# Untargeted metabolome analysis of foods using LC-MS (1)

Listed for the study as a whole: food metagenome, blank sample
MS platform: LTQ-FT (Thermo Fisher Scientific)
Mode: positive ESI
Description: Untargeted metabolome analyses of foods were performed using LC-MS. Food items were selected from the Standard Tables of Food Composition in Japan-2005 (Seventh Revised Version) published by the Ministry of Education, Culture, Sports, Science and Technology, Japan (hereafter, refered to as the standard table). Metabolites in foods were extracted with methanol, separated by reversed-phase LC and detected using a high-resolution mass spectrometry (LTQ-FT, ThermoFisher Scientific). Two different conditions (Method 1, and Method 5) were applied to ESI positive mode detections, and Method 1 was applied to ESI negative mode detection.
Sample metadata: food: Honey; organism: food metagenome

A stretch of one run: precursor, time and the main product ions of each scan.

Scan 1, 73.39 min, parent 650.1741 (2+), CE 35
524.029:100 524.651:32 543.846:3 398.160:2

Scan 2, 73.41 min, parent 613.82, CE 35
417.924:100 566.866:70 361.200:63 437.278:48 555.169:43 565.003:34 441.305:26 569.147:25 445.006:25 596.346:23 362.257:18

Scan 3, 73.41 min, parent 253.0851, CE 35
151.002:100 253.085:71 197.139:21 238.095:10 183.127:8 151.819:8 235.109:8 211.125:5 129.090:4 179.171:4 225.177:4 210.002:4 167.017:3 123.123:3 238.932:3 180.032:3 225.912:3 102.885:2

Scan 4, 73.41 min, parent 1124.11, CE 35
1065.716:100 768.391:80 460.286:51 1079.215:17

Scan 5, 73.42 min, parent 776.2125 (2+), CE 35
757.535:100 759.183:84 272.098:52 747.270:48 729.125:47 740.706:47 341.990:34 922.563:32 1516.902:30 453.119:25 758.381:24 739.872:21 488.678:20

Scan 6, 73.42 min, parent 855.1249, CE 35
605.086:100 838.300:47 716.513:31 829.335:29 514.282:23 470.363:21 675.284:18 737.382:17 604.006:14 646.170:13 790.310:6 811.700:6 783.542:6 520.455:5

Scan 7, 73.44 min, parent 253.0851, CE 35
151.008:100 238.128:25 225.045:13 179.061:11 128.946:6 197.064:6 239.194:4 182.193:4 167.051:4 105.137:3 226.058:3 123.150:3 151.954:3 155.020:2 210.152:2 183.158:2 208.092:2 251.287:1

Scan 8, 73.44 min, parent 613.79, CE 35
361.135:100 568.263:71 429.394:38 595.567:34 542.307:27 293.340:24 596.378:23 411.422:21 418.212:20 577.122:20 460.122:16 568.895:15 382.986:15 552.504:14 564.746:14 501.136:13 267.109:13 483.499:12

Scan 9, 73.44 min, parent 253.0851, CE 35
151.036:100 238.193:29 128.975:21 225.080:15 151.967:12 196.827:10 239.139:7 167.030:7 185.201:5 76.876:3 154.956:3 207.201:2 189.175:2 179.005:2 141.092:2 204.967:1 211.906:1 123.109:1

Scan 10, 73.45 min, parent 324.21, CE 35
268.143:100 212.107:4 306.105:2

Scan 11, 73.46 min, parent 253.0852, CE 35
151.029:100 238.124:14 225.199:9 151.973:7 178.980:6 251.224:5 129.075:5 197.057:4 167.072:3 226.152:3 185.167:3 164.944:3 105.048:2 209.863:2 186.121:2 154.003:2 155.137:2 234.998:2

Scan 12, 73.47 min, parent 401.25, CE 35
383.257:100 337.163:12 310.958:9 284.270:9 274.738:6 340.956:5 296.188:5 327.120:5 297.195:4 265.098:4 313.199:4 354.834:4 277.194:3 183.160:3 365.259:3 233.168:3 288.266:3 239.212:3

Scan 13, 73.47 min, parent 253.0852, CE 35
150.952:100 238.038:15 225.188:12 128.957:11 167.065:10 151.895:6 197.053:4 193.986:3 185.117:2 235.108:2 122.833:2 166.030:1 164.974:1 141.092:1 157.113:1

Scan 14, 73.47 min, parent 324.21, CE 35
268.212:100 282.276:3 212.060:2 306.068:1

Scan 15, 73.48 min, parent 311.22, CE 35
293.182:100 185.199:6 275.218:4 135.162:4 167.010:3 265.285:3 250.183:3 276.220:3 211.126:2 294.101:2 253.034:2 251.193:2 227.216:2 191.233:1 180.986:1 247.191:1 237.217:1 157.030:1

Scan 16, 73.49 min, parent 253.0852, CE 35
151.053:100 238.078:19 225.059:14 128.975:11 239.119:10 197.108:6 151.906:3 184.992:3 169.209:3 235.198:3 123.129:2 198.137:2 216.893:1 153.875:1 179.124:1 105.141:1 250.996:1 210.182:1

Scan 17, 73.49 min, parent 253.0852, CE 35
150.988:100 151.964:22 238.135:22 225.239:11 197.198:8 129.057:8 238.989:7 130.008:4 251.089:3 153.014:3

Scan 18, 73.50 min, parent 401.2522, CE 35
383.187:100 151.009:37 355.081:29 195.829:15 257.086:10 253.318:8 271.047:6 359.116:5

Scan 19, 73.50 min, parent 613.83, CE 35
596.484:100 560.019:61 416.123:58 595.853:30 324.279:26 567.071:17

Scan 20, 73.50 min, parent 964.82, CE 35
792.298:100 786.561:96 787.989:82 589.366:34 485.655:23 439.284:16

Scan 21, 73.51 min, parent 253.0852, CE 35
151.030:100 151.973:33 238.052:15 239.222:13 128.959:9 153.067:6 211.064:5 179.107:5 166.137:4 198.167:4 103.025:4 129.902:3

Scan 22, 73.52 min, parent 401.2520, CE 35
383.349:100 382.722:41 387.804:17 365.023:8 257.082:8 229.181:5 300.101:4 266.935:4 341.252:4 155.109:4 281.027:4 253.173:4 207.178:4 298.294:3 279.866:3 313.301:3 351.893:3 209.177:3

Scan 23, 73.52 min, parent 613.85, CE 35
391.249:100 553.625:74 596.632:43 362.226:15 540.332:14

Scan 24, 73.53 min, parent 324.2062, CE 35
268.157:100 212.001:4 306.271:2 184.118:2 282.176:1

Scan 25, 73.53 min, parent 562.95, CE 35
545.631:100 330.915:24 283.146:18 513.404:18 252.761:17 505.365:13 490.135:12 544.304:11 207.109:10 311.377:9 521.192:8 454.927:7 527.467:6

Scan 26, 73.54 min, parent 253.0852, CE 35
253.085:100 150.973:20 151.957:5 238.172:4 239.225:2 226.178:1 128.891:1 179.122:1 225.107:1 153.049:1

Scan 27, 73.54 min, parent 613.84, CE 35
369.604:100 347.851:38 504.699:33 226.124:17

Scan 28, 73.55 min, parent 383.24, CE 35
365.136:100 327.126:75 313.134:71 284.999:52 299.140:48 271.155:36 347.177:25 337.100:22 212.972:12 194.960:10 280.964:9 295.092:9 309.122:9 323.374:8 257.048:8 341.189:8 267.073:6 319.343:6

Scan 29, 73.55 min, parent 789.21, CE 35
771.345:100 586.980:40

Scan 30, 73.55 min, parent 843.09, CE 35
745.051:100 784.877:60 591.012:36 650.054:27 824.249:26 798.814:21 779.628:18 456.280:16 825.673:13 513.268:7

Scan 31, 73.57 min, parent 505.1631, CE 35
253.144:100 451.833:13 487.459:9 486.372:7 391.067:6 447.360:4 458.135:4 445.271:4 326.364:3 489.461:3 160.165:3 366.116:2 439.886:2 251.154:2 343.220:2 482.260:2 231.138:2 387.398:1

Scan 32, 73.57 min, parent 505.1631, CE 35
254.112:100 253.138:82 488.233:74 487.473:49 469.115:32 417.294:21 496.368:19 460.220:17 326.107:17 470.426:14 329.923:12 377.019:12 355.357:12 488.958:11 285.281:10 344.812:8 456.273:7 449.046:7

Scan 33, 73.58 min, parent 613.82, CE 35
583.779:100 443.368:53 601.996:41 408.303:37 360.885:27 553.419:20 338.082:20 554.274:19 441.288:19 595.439:11 596.117:8 539.416:6

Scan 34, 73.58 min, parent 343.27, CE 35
325.292:100 307.228:6 294.119:1

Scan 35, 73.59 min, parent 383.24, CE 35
299.188:100 313.231:99 365.228:85 327.183:79 285.089:59 347.189:35 257.053:34 271.071:28 277.018:20 294.966:17 341.146:14 336.728:13 341.957:13 319.146:12 243.161:11 221.156:11 351.266:11 291.138:10

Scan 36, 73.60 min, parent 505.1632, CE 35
253.190:100 486.913:27 464.038:7 459.328:6 283.322:5 415.297:3 362.213:3 413.252:2 361.154:2 156.943:2 385.321:2

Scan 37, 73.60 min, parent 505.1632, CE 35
487.439:100 377.451:94 488.202:77 253.216:77 470.484:58 379.141:25 491.309:22 404.325:16

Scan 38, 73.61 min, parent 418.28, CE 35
387.137:100 411.703:25 383.214:23 355.155:19 369.202:16 269.016:9 329.129:9 346.366:8 344.209:8 389.893:8 399.196:8 372.960:6 358.080:6 336.812:5 327.404:4 314.958:3 394.923:3 347.700:2

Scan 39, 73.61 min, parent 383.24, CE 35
313.184:100 327.110:88 365.333:87 299.148:83 347.195:49 285.084:46 337.160:23 292.944:18 341.246:16 309.050:15 319.338:15 253.126:15 364.696:13 257.242:13 271.070:12 341.963:12 195.066:12 267.181:12

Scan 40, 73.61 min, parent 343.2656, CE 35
325.242:100 271.289:7 165.006:4 253.268:3 275.969:3 289.908:3 279.042:2

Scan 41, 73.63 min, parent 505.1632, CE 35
253.142:100 414.834:11 480.930:11 368.276:8 420.512:6 276.051:6 303.272:6 484.119:6 286.800:6 486.664:5 221.086:5 324.728:4 458.078:4 445.325:3 395.730:3 497.540:2 245.201:2 469.164:2

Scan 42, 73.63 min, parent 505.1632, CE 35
253.099:100 487.879:54 254.091:33 428.292:31 340.101:22 404.422:21 491.194:19 291.358:16 389.429:16 236.269:15 463.025:14 370.349:11 447.684:11 469.168:10 246.086:8 439.515:7 472.234:6 327.407:3

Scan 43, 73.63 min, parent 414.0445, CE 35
324.021:100 395.447:46 396.239:25 294.121:7 325.174:7 241.130:7 297.249:5 353.386:5 299.113:5 271.153:5 285.203:5 257.029:4 372.336:4 339.293:4 242.304:4 355.740:3 235.232:3 306.051:3

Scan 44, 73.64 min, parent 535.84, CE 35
517.480:100 518.473:68 469.858:61 378.154:44 527.371:41 466.346:33 355.110:31 287.174:30 505.069:29 460.993:28 192.141:26 474.510:23 478.167:15 414.452:15 424.396:15 500.371:12 475.702:11 377.025:7

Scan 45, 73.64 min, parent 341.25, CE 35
325.339:100 307.269:3 312.268:2 201.014:1

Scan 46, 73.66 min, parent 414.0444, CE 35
324.060:100 395.335:33 294.015:17 396.166:15 325.403:6 269.125:4 253.277:4 339.252:4 377.352:3 242.116:3 226.080:3 306.114:3 255.229:3 319.310:3 311.292:2 285.314:2 396.804:2 312.100:2

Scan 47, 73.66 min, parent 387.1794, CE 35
369.005:100 281.020:55 262.937:29 126.994:18 145.010:17 265.317:15 296.978:15 233.159:14 363.684:11 137.040:11 325.286:9 118.922:8 245.276:7 295.217:7 299.146:6 273.107:6 182.986:6 302.865:5

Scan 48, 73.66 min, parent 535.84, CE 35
442.107:100 489.548:73 518.543:65 464.537:58 524.064:45 355.429:43 446.219:33 261.168:29 279.015:28 405.334:26 349.374:25 498.870:20 428.491:19 359.963:18 475.738:17 403.156:13 311.814:13 508.291:12

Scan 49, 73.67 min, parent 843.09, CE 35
688.079:100 662.753:62 565.168:58 455.995:42

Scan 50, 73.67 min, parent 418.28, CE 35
387.100:100 400.665:35 399.858:32 281.296:22 401.366:22 327.921:21 371.254:18 369.079:18 355.209:17 267.256:11 376.946:11 394.821:11 332.699:8 200.111:7 372.743:7 328.934:6 172.934:4 278.183:3

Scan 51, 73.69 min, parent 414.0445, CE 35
324.048:100 395.822:17 294.111:12 265.290:7 271.243:4 297.204:2 347.280:2 398.900:2 285.262:2 300.318:2 128.023:1 254.023:1 305.849:1 155.113:1 212.996:1 385.719:1 326.196:1 368.029:1

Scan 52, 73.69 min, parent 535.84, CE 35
517.234:100 479.029:73 400.132:71 454.137:66 518.293:53 491.381:50 445.436:49 334.666:42 312.146:42 446.115:34 499.572:32 494.054:30 518.975:19

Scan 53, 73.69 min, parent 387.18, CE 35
369.151:100 262.935:46 281.211:39 297.004:34 127.008:26 368.146:15 267.059:14 373.204:12 299.251:12 265.119:10 337.854:9 183.064:9 225.097:8 273.041:8 144.937:7 233.171:7 246.968:7 295.286:7

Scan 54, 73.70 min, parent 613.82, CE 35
596.345:100 577.693:59 439.405:52 572.142:45 376.348:31 253.195:31 450.963:28 585.836:24 317.779:17

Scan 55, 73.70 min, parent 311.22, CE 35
293.168:100 185.102:8 302.048:7 275.080:5 265.232:4 225.087:4 253.054:3 197.124:3 235.192:3 149.183:2 123.158:2 138.852:2 134.914:2 280.088:2 187.122:1 246.858:1 283.183:1 213.158:1

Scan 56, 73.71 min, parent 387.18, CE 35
369.382:100 281.186:100 262.752:60 341.091:23 368.736:18 338.311:17 297.281:17 264.994:16 126.926:14 233.001:12 299.139:11 326.953:10 144.926:10 119.005:8 303.231:8 237.184:7 118.063:7 295.020:6

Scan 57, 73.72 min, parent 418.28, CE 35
387.183:100 401.141:30 400.436:29 369.158:26 383.170:16 178.856:16 231.213:13 243.207:13 386.381:11 376.969:8 159.188:6 273.020:5 281.054:4 399.120:4 351.185:4 329.058:3 235.131:2

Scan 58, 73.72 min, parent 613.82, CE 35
595.021:100 596.457:81 553.400:79 421.275:78 577.459:68 231.274:63 415.208:48 410.193:45 425.225:40 223.135:37 300.012:36 354.197:20 441.373:20 520.120:16

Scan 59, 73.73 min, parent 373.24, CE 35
355.271:100 204.161:38 337.416:22 356.128:20 131.000:12 313.079:12 181.069:10 201.032:6 284.955:5 261.106:5 196.811:5 289.250:4 264.970:4 213.048:3 173.154:3 161.047:2

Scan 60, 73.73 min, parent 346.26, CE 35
328.139:100 293.263:76 329.049:50 275.136:48 227.195:27 186.974:15 179.174:15 279.199:15 183.008:14 296.924:12 256.203:11 193.012:10 217.155:9 197.174:9 198.989:9 235.225:9 318.321:8 269.111:8
